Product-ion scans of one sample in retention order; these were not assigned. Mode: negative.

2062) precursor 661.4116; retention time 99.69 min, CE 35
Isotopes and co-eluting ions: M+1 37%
(188.8205,30)|(188.8246,30)|(188.8353,41)|(214.9924,33)|(215.0663,37)|(240.2148,32)|(240.2312,30)|(240.2526,30)|(300.2698,35)|(381.0382,48)|(409.3157,35)|(441.7779,31)|(441.9397,41)|(442.1022,32)|(443.4010,41)|(445.7450,40)|(445.8849,37)|(502.3044,68)|(526.2841,30)|(538.6960,76)|(539.3580,100)|(539.4887,32)|(539.7712,49)|(539.9547,55)|(552.2192,38)|(552.6710,30)|(574.4875,32)|(574.5395,33)|(574.7343,53)|(575.0397,29)|(597.0583,43)|(597.3937,74)|(605.3082,63)|(615.1155,40)|(641.5020,42)|(643.5223,56)

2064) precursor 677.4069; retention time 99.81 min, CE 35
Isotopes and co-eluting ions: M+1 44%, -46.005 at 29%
(209.9676,41)|(209.9878,39)|(209.9953,34)|(287.2954,29)|(287.3610,48)|(302.1024,36)|(302.2542,36)|(315.7326,100)|(327.7912,27)|(327.8248,55)|(356.1296,31)|(356.2334,38)|(380.9776,35)|(381.0034,26)|(388.7258,26)|(483.2464,37)|(502.3002,100)|(542.6722,28)|(581.2098,44)|(581.6835,31)|(603.2375,30)|(603.3413,35)|(605.7371,40)|(613.7637,30)

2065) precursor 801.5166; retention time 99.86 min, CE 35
(210.9954,25)|(211.0651,22)|(232.8283,31)|(242.0647,28)|(243.8438,22)|(243.8645,27)|(260.1335,31)|(260.1636,32)|(279.1005,25)|(315.7356,50)|(359.0046,26)|(373.1846,59)|(376.1639,24)|(376.2508,28)|(376.4034,22)|(394.7930,33)|(399.0107,22)|(399.0998,23)|(432.3896,23)|(432.7467,27)|(452.2056,30)|(452.6576,24)|(453.0999,41)|(453.2337,32)|(487.2702,100)|(501.8905,23)|(502.3065,80)|(505.2821,84)|(531.1013,26)|(552.7399,29)|(552.7860,28)|(611.1616,27)|(611.3022,29)|(611.3406,23)|(691.7505,26)|(789.3275,97)

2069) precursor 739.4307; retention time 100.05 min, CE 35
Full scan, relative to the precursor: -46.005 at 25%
(204.8721,6)|(209.8242,5)|(227.0168,6)|(236.7646,5)|(256.7324,6)|(279.2331,100)|(280.2362,13)|(286.7161,5)|(295.8490,5)|(315.7273,12)|(315.8931,7)|(371.9583,5)|(381.0522,8)|(382.0264,6)|(386.1621,6)|(386.3265,5)|(428.4947,5)|(449.8189,6)|(458.2665,10)|(463.5465,6)|(502.1325,6)|(502.2915,17)|(518.0918,6)|(552.6388,5)|(563.5465,5)|(581.4745,6)|(629.7350,5)|(629.8546,5)|(649.6807,5)|(651.2614,6)|(669.7059,5)|(674.3060,5)|(678.4261,17)|(693.4236,81)|(720.1625,5)|(720.3531,8)

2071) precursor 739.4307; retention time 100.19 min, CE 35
(205.2258,2)|(237.0802,2)|(253.2178,3)|(259.1964,3)|(269.3207,3)|(276.1939,3)|(276.2706,3)|(277.2171,18)|(303.6735,2)|(315.7378,3)|(323.1295,3)|(354.6733,2)|(381.0630,7)|(402.9211,3)|(404.3321,2)|(415.2567,2)|(435.7870,2)|(460.4462,3)|(480.3341,2)|(502.3087,4)|(505.2570,100)|(565.8884,3)|(576.0837,2)|(694.4277,16)|(700.9005,3)

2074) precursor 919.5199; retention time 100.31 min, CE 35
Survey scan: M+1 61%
(381.0765,5)|(403.6685,2)|(447.1326,2)|(487.2682,5)|(502.3229,4)|(505.2815,9)|(755.4807,7)|(773.4860,100)

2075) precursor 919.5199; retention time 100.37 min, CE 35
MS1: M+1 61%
(487.2711,3)|(488.2730,2)|(505.2817,6)|(506.2839,5)|(755.4733,3)|(756.4739,4)|(773.4865,47)|(774.4892,100)

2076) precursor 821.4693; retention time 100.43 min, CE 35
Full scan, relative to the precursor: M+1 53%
(249.8127,50)|(272.3369,31)|(299.2840,31)|(304.3280,24)|(360.1354,36)|(362.6723,30)|(381.0620,82)|(384.0037,24)|(412.9069,23)|(413.2123,27)|(413.4354,28)|(413.6706,32)|(413.7379,23)|(419.2075,29)|(425.4014,26)|(468.2312,27)|(477.7524,30)|(483.3901,42)|(525.9133,36)|(526.3050,29)|(581.7082,26)|(585.1407,26)|(614.0519,32)|(624.5430,31)|(624.9430,39)|(639.2275,24)|(639.3998,52)|(644.3914,31)|(644.7390,23)|(645.0703,31)|(649.7603,24)|(650.0158,23)|(665.2698,31)|(666.3958,23)|(759.7380,49)|(789.3445,100)

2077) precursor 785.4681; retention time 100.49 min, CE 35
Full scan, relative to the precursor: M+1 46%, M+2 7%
(227.1897,21)|(227.2224,23)|(227.9209,24)|(230.2144,34)|(248.0712,20)|(249.8682,22)|(258.2081,21)|(264.9444,18)|(273.3003,22)|(291.7075,23)|(315.1226,20)|(315.7218,56)|(317.1002,25)|(365.7756,18)|(365.8314,22)|(398.9026,26)|(399.0087,22)|(400.7821,26)|(402.8384,18)|(430.8011,20)|(430.9825,22)|(436.7608,27)|(441.8883,33)|(448.2058,26)|(453.9916,22)|(454.1537,100)|(457.8354,27)|(460.4272,49)|(603.9334,25)|(615.7271,21)|(615.8043,18)|(618.8769,22)|(652.2761,24)|(652.9578,19)|(735.9896,23)|(736.4203,22)

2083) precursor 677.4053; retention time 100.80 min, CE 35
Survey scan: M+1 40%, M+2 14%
(190.1666,38)|(294.0895,41)|(297.1082,58)|(379.9014,39)|(380.0042,38)|(381.0655,100)|(441.7501,36)|(441.8284,31)|(480.4055,44)|(497.7472,39)|(502.2864,33)|(502.3372,78)|(518.1639,69)|(545.5499,45)|(545.8781,41)|(553.7911,33)|(566.0867,70)|(581.4009,30)

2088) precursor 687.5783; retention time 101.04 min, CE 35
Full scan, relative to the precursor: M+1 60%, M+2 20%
(230.1881,17)|(230.2359,35)|(238.9971,18)|(255.2317,41)|(279.2341,100)|(280.2003,18)|(280.2361,81)|(281.2071,23)|(281.2411,46)|(313.1823,22)|(315.7526,64)|(319.9903,19)|(320.0145,21)|(370.8155,22)|(381.0807,83)|(409.1978,20)|(409.3419,17)|(414.2124,25)|(424.9138,20)|(425.0480,59)|(441.9349,22)|(455.6628,21)|(455.7224,19)|(457.3340,21)|(457.4165,23)|(457.7375,18)|(466.1773,16)|(466.3943,29)|(502.3335,61)|(581.8588,22)|(607.2608,31)

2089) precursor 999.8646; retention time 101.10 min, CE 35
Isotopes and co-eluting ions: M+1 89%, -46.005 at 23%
(312.8347,25)|(315.7516,62)|(351.9714,26)|(368.0669,31)|(381.0769,100)|(382.0747,22)|(382.1685,24)|(460.4679,61)|(502.3203,65)|(526.1703,25)|(529.6857,25)|(761.8874,36)|(779.9081,40)|(780.4844,31)

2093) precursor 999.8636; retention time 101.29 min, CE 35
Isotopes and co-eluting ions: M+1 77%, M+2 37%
(295.9926,20)|(301.1286,22)|(301.1549,27)|(334.0177,27)|(381.0663,100)|(406.7943,26)|(447.0955,23)|(447.2758,29)|(480.4038,24)|(502.3129,64)|(653.7680,24)|(654.1624,28)|(690.7961,24)|(690.8859,35)|(765.8112,22)|(766.2034,24)|(766.5144,23)|(850.0568,80)|(887.9116,25)|(888.0190,24)

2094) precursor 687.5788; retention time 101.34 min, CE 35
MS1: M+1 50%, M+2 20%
(189.1875,22)|(189.2109,39)|(262.2873,21)|(262.3194,28)|(315.7413,51)|(381.0685,100)|(403.0323,27)|(409.1650,21)|(409.3459,22)|(419.7028,22)|(431.9042,24)|(431.9513,28)|(465.0060,34)|(494.4049,28)|(494.8486,26)|(502.0722,33)|(502.3239,43)|(530.4288,27)|(552.4719,25)|(581.2933,27)|(597.1155,26)|(622.7198,24)|(624.6016,26)|(630.6369,26)

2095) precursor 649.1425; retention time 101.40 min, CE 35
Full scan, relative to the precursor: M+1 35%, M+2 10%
(200.2055,40)|(244.1173,35)|(248.8371,34)|(315.7191,32)|(315.7446,95)|(349.0107,52)|(349.0648,30)|(366.7248,30)|(366.8524,26)|(381.0690,64)|(497.8533,52)|(502.3211,100)|(526.1717,33)|(541.4510,37)|(541.6675,32)|(541.8943,35)|(581.5560,28)|(612.7546,35)|(612.9149,33)|(614.9419,63)

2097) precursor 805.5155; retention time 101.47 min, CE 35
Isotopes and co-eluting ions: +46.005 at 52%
(234.9881,36)|(265.7054,24)|(274.1531,35)|(274.2362,28)|(287.1022,22)|(300.0314,21)|(300.0518,22)|(311.8558,30)|(391.4720,26)|(425.0379,60)|(441.8204,22)|(448.4841,20)|(495.5968,21)|(496.4207,21)|(496.5234,25)|(502.3133,96)|(503.1106,26)|(525.7685,22)|(525.8229,21)|(552.4550,23)|(586.0579,22)|(586.1375,20)|(621.5748,25)|(622.2066,27)|(660.1823,23)|(660.3176,26)|(660.5822,23)|(736.0656,26)|(751.3674,29)|(760.5034,100)|(770.5054,29)

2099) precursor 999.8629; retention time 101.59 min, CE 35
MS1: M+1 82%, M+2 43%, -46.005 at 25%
(340.9828,37)|(341.0071,33)|(341.1025,31)|(355.0674,42)|(355.1653,27)|(356.4353,27)|(364.7495,27)|(364.8480,31)|(393.3119,38)|(402.3200,37)|(409.3698,29)|(458.4407,27)|(458.7001,34)|(502.3107,100)|(526.0368,27)|(534.5955,31)|(617.3541,39)|(617.4556,42)|(617.6497,39)|(633.4135,48)|(745.7139,28)|(745.8964,32)|(847.0740,70)|(848.9938,37)|(849.6568,40)|(850.0334,54)

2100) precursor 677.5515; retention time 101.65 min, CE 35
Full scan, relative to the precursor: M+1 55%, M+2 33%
(188.9831,29)|(228.7879,35)|(263.7675,42)|(302.7742,61)|(360.2986,45)|(360.4333,32)|(369.8854,38)|(381.0598,100)|(394.0138,31)|(417.4843,34)|(434.1272,30)|(454.9654,33)|(461.9570,41)|(472.7896,31)|(472.9115,44)|(495.2314,33)|(495.2880,32)|(613.8584,33)

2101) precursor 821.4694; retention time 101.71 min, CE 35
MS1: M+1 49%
(275.8673,28)|(321.3932,28)|(334.9099,27)|(334.9317,29)|(350.7082,26)|(370.8002,36)|(381.0631,100)|(426.7175,31)|(426.7507,34)|(429.4343,32)|(442.7430,31)|(442.7931,31)|(475.7754,28)|(487.3853,31)|(487.4509,28)|(498.2407,32)|(498.3676,48)|(518.3226,27)|(521.5318,28)|(581.1141,36)|(581.3359,61)|(607.4671,34)|(607.8459,29)|(608.0507,27)|(614.0296,32)|(719.0328,31)|(719.3721,32)|(719.6564,41)|(720.2652,31)

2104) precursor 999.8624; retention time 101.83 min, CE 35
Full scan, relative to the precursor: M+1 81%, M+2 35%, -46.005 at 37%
(276.2752,81)|(327.3282,36)|(327.4023,36)|(381.0691,100)|(384.4328,67)|(409.1913,34)|(409.2901,62)|(419.0797,79)|(423.8695,36)|(571.6003,35)|(690.1975,39)|(691.3715,45)|(737.0248,45)|(737.4039,35)|(845.6898,79)|(933.4813,35)|(989.9702,70)|(990.3638,35)

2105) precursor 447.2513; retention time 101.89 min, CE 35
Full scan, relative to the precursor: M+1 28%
(279.2329,100)

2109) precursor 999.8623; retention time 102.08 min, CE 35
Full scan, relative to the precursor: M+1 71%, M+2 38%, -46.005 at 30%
(276.2860,65)|(315.7362,50)|(315.7563,23)|(370.3823,25)|(378.1725,27)|(381.0754,66)|(381.1117,25)|(385.0627,23)|(385.1849,27)|(409.3135,38)|(474.3504,23)|(502.3406,30)|(532.7230,30)|(562.8474,37)|(594.1940,26)|(594.3040,37)|(599.2074,31)|(610.4968,32)|(610.6320,34)|(611.1535,38)|(647.7991,27)|(690.2098,26)|(849.7149,25)|(850.0691,100)|(850.2791,26)|(873.2114,39)|(873.6057,24)|(914.5664,24)|(925.9125,25)|(926.1732,27)

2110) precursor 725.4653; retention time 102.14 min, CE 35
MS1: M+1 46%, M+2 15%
(185.0830,3)|(185.1073,4)|(185.1198,4)|(236.1698,3)|(236.2416,4)|(285.2080,10)|(326.8264,3)|(334.9253,3)|(356.4061,3)|(381.0622,9)|(381.1129,3)|(413.1501,3)|(413.2379,7)|(429.8640,3)|(429.8983,5)|(431.2129,4)|(431.2447,10)|(431.3249,3)|(460.4558,8)|(469.0063,3)|(469.0696,4)|(541.3584,3)|(541.5005,3)|(552.3373,3)|(552.8448,4)|(566.4421,3)|(579.4271,100)|(613.8042,3)|(650.2404,3)|(665.5219,3)|(665.8746,3)|(666.1104,5)|(690.4250,4)|(690.5037,3)|(707.2712,3)|(707.4442,10)

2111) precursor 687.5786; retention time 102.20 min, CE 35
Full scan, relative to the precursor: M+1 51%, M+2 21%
(206.9782,22)|(207.0391,25)|(207.0488,21)|(232.8059,24)|(306.9363,24)|(312.9126,36)|(312.9450,26)|(480.3388,23)|(501.9730,20)|(502.3260,100)|(518.2748,23)|(526.0807,23)|(526.3076,32)|(526.7855,29)|(543.5009,32)|(543.6163,30)|(543.9940,24)|(548.1519,21)|(581.3072,27)|(581.3845,22)|(581.7096,37)|(613.8678,33)|(649.4170,26)

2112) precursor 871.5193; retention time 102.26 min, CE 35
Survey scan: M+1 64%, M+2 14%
(259.9189,8)|(263.0433,8)|(263.1191,12)|(282.2335,6)|(297.7613,9)|(315.7260,8)|(315.7444,15)|(338.6656,9)|(381.0710,21)|(381.1169,7)|(433.1000,10)|(433.3618,7)|(456.0728,7)|(480.2982,13)|(538.2391,11)|(539.5041,12)|(576.3035,12)|(613.7572,7)|(649.1196,7)|(650.2351,9)|(656.3868,6)|(662.1654,9)|(662.3845,10)|(662.4278,9)|(662.6078,7)|(690.0446,7)|(706.8533,8)|(707.4533,100)|(707.9099,8)|(725.4631,88)|(760.5577,11)|(760.8810,9)|(814.9448,7)|(815.1025,7)|(815.5352,9)|(850.0906,19)

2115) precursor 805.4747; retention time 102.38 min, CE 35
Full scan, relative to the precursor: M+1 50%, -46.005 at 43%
(223.7416,4)|(232.9161,4)|(241.1205,4)|(241.1462,5)|(251.1581,10)|(253.0675,5)|(295.3024,4)|(295.3349,5)|(295.3530,4)|(315.7395,9)|(367.3433,7)|(381.0640,18)|(390.1009,5)|(390.1705,4)|(428.4551,4)|(428.4814,6)|(526.0760,6)|(550.2568,5)|(555.9589,6)|(556.1173,6)|(581.9099,5)|(663.9016,4)|(664.2405,4)|(672.4797,5)|(672.6614,10)|(681.4603,5)|(745.6671,5)|(757.9845,5)|(758.5030,100)|(758.8204,4)|(759.5175,17)|(789.3326,13)

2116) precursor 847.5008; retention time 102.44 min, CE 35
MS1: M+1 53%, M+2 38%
(683.4544,5)|(701.4642,100)

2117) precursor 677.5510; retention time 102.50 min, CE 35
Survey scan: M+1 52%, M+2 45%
(177.1302,24)|(194.0285,23)|(204.1598,31)|(247.9463,23)|(247.9723,33)|(263.1169,29)|(266.9882,23)|(315.7456,56)|(356.3715,25)|(379.0551,37)|(381.0691,100)|(418.1363,22)|(441.9807,23)|(444.5057,24)|(451.7758,23)|(480.8116,21)|(480.9045,29)|(514.5813,26)|(514.9620,23)|(533.6985,27)|(534.1085,24)|(534.2878,24)|(534.4861,27)|(623.7331,20)|(649.9564,22)|(650.3470,34)|(653.9668,21)|(654.4454,21)|(654.5948,24)|(654.6238,22)|(659.0781,24)|(659.2286,24)|(659.6035,88)

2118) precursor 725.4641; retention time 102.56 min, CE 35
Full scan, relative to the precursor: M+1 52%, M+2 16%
(197.9506,32)|(200.9687,33)|(201.0149,36)|(214.0386,34)|(223.7392,34)|(224.2832,36)|(239.2683,39)|(242.0594,35)|(257.7302,33)|(281.9747,42)|(302.0377,39)|(308.8994,33)|(309.7147,31)|(345.8998,41)|(350.0690,52)|(380.8308,36)|(381.0582,100)|(391.8191,53)|(409.0554,33)|(409.1129,33)|(409.2302,33)|(444.4789,35)|(444.7018,32)|(494.1027,31)|(514.7662,32)|(514.8867,42)|(551.4730,32)|(591.5342,35)|(599.5925,32)|(615.5851,35)|(615.8079,57)|(625.5370,47)|(627.9552,40)|(628.0353,32)|(643.8459,38)|(675.0579,60)

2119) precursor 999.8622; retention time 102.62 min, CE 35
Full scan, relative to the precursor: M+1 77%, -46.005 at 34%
(315.7334,56)|(318.9030,33)|(318.9823,21)|(374.4227,18)|(384.8769,23)|(424.8663,20)|(424.9601,29)|(425.0263,66)|(460.4395,47)|(532.1909,18)|(532.3750,22)|(532.4735,27)|(540.6121,23)|(541.0392,19)|(544.3293,27)|(581.6901,21)|(613.4547,25)|(613.9678,26)|(766.8703,22)|(837.6425,35)|(850.0311,100)|(851.1341,41)|(851.4890,24)|(889.9589,22)|(890.8227,25)|(895.8636,24)|(896.0738,26)|(896.8035,20)|(913.7875,27)

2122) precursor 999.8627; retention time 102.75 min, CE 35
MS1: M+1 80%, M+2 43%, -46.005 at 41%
(271.8689,30)|(284.2760,19)|(284.3080,24)|(352.8203,23)|(381.0524,76)|(397.8248,22)|(425.0197,58)|(442.0385,35)|(460.3250,18)|(460.4319,23)|(460.5082,24)|(572.1815,24)|(572.4850,27)|(581.8024,29)|(613.6906,24)|(613.9992,18)|(642.9561,31)|(650.0648,39)|(708.0605,22)|(736.9312,26)|(850.0247,100)|(858.8014,22)|(859.1648,28)|(900.7989,20)|(901.3055,33)|(915.1597,47)

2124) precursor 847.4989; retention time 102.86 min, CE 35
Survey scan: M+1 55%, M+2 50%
(315.7334,3)|(381.0547,6)|(425.0226,3)|(502.2986,4)|(683.4598,3)|(701.4641,100)|(702.4679,72)

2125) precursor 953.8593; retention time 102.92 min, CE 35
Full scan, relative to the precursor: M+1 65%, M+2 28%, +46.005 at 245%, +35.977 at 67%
(267.2445,3)|(267.2771,3)|(291.0650,4)|(291.0861,4)|(291.1386,3)|(333.2508,3)|(333.3242,4)|(352.2419,3)|(372.7130,3)|(372.8165,4)|(564.8868,3)|(565.1285,4)|(581.5233,3)|(676.8162,4)|(690.2238,3)|(699.5611,100)|(739.9545,4)|(900.9309,9)|(920.8483,10)|(935.1743,5)|(937.8298,83)|(938.7654,3)|(938.9733,3)

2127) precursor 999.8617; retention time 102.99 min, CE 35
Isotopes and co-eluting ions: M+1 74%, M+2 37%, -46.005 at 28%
(275.1494,28)|(275.2009,30)|(275.2462,32)|(280.8575,36)|(378.4663,37)|(381.0679,53)|(389.6534,64)|(419.1891,41)|(442.0467,60)|(460.4655,64)|(502.3051,90)|(515.6161,36)|(521.5240,29)|(521.7342,35)|(522.0555,46)|(581.6942,36)|(587.7609,57)|(587.9650,37)|(588.1108,36)|(690.9842,44)|(756.0523,34)|(756.1839,36)|(795.8021,55)|(850.0255,100)|(924.3926,36)|(929.3567,33)|(930.0864,45)

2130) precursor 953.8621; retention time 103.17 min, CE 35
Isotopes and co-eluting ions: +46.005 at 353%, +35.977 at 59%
(284.0522,2)|(315.7420,2)|(358.1761,2)|(502.3120,4)|(690.5540,2)|(699.5611,46)|(700.5629,86)|(850.0531,3)|(937.8287,13)|(938.8334,100)

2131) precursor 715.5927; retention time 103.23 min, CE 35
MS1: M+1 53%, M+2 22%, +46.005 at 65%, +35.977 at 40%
(461.2949,31)|(699.5624,100)

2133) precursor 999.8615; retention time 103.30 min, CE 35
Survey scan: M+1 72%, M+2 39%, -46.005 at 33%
(268.7744,32)|(268.8923,36)|(268.9146,40)|(276.2643,66)|(370.9151,52)|(380.9469,28)|(381.0519,96)|(381.0848,37)|(394.0390,43)|(441.8282,30)|(460.4364,89)|(480.2523,34)|(564.1903,71)|(578.1306,43)|(581.5131,41)|(610.2814,32)|(610.6060,35)|(623.4647,32)|(650.2506,30)|(681.0342,68)|(736.2803,34)|(799.2795,29)|(815.2025,31)|(823.3473,38)|(850.0068,100)|(920.8604,90)|(977.2842,40)|(978.0001,33)

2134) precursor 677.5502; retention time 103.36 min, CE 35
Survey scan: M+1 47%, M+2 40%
(220.9869,25)|(221.0226,29)|(228.1908,26)|(255.2174,33)|(255.2572,34)|(298.6805,64)|(334.8628,28)|(357.2180,31)|(357.3166,31)|(380.8699,30)|(381.0765,100)|(452.5185,25)|(480.2726,25)|(481.7618,34)|(481.9560,30)|(502.3243,82)|(526.3625,28)|(555.5040,27)|(581.4948,26)|(607.0881,29)|(607.3083,39)|(613.4539,33)|(615.1273,27)|(615.3928,36)|(615.5820,29)|(615.6638,27)|(629.7471,38)|(630.1744,34)|(658.9424,42)|(659.0128,31)|(675.7949,37)

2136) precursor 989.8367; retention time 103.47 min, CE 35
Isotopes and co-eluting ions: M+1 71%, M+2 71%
(290.7623,35)|(300.9147,33)|(300.9450,27)|(301.0204,39)|(315.7384,69)|(363.0098,29)|(373.3909,33)|(373.7016,33)|(373.7201,33)|(381.0649,100)|(386.8493,32)|(387.1059,26)|(400.8947,62)|(423.7704,27)|(503.4012,26)|(503.4810,35)|(526.1193,35)|(533.3027,31)|(552.3768,28)|(580.5784,38)|(619.9798,31)|(620.3741,29)|(624.4071,37)|(624.5421,42)|(624.7370,31)|(631.0219,29)|(640.6450,56)|(691.4953,29)|(736.8466,30)|(743.0130,30)|(743.3204,42)|(751.9916,28)|(860.8559,37)|(933.1383,30)|(933.3181,30)

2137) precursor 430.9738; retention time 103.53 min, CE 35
(167.0877,7)|(168.9578,6)|(168.9892,46)|(170.0069,6)|(171.1675,9)|(280.9831,62)|(281.0189,7)|(290.2581,8)|(290.2834,7)|(300.6905,6)|(330.6536,7)|(351.3766,7)|(351.4047,6)|(357.0748,15)|(357.2192,6)|(381.0595,17)|(389.3540,6)|(405.2569,7)|(405.4098,10)|(409.2775,7)|(412.2081,100)|(412.8912,6)|(413.0316,7)|(413.1428,9)|(413.2059,19)|(413.9534,9)|(414.0729,6)|(425.0198,13)

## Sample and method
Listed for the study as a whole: Petroselinum crispum, blank sample
Mass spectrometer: LTQ-FT (Thermo Fisher Scientific)
This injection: organism: Petroselinum crispum; cultivar: Paramount; tissue: shoot
Title: LC-MS analysis of parsley
